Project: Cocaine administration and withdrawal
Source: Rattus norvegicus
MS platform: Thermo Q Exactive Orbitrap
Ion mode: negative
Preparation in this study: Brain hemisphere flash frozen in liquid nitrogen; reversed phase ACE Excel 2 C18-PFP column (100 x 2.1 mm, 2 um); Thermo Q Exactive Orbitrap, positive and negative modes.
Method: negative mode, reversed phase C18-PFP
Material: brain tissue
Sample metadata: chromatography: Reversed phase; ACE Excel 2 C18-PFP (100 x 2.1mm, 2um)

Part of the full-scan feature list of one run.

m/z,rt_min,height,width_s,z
324.2,2.19,9.0e3,2,-
161.1,2.19,8.9e3,3,-
954.2,2.19,8.1e3,5,-
773.1,2.19,7.5e3,7,-
330.1,2.19,6.8e3,2,-
996.3,2.19,6.8e3,3,1
299.3,2.19,5.9e3,3,-
641.4,2.19,5.8e3,3,-
256.2,2.19,5.6e3,3,-
340.1,2.20,2.2e4,3,1
844.2,2.20,1.7e4,3,1
630.8,2.20,1.3e4,2,-
116.0,2.20,1.2e4,2,-
349.2,2.20,1.0e4,3,-
346.2,2.20,9.3e3,2,-
374.2,2.20,7.6e3,3,-
875.3,2.20,6.7e3,3,-
221.5,2.20,6.5e3,3,-
778.8,2.20,5.8e3,2,-
403.1,2.20,5.8e3,2,-
674.3,2.20,5.6e3,2,-
178.2,2.21,3.2e4,2,1
301.1,2.21,2.3e4,2,-
724.1,2.21,2.1e4,2,1
339.3,2.21,1.8e4,2,-
630.5,2.21,1.8e4,3,-
562.1,2.21,1.6e4,3,1
653.0,2.21,1.5e4,3,-
505.1,2.21,1.5e4,2,-
519.2,2.21,1.1e4,2,-
481.2,2.21,1.0e4,3,1
655.2,2.21,9.9e3,4,-
370.1,2.21,9.2e3,3,-
671.2,2.21,9.1e3,4,-
463.1,2.21,8.9e3,4,-
694.2,2.21,8.2e3,3,1
520.3,2.21,8.0e3,4,-
675.3,2.21,7.7e3,3,1
281.2,2.21,7.6e3,2,-
502.3,2.21,7.3e3,4,-
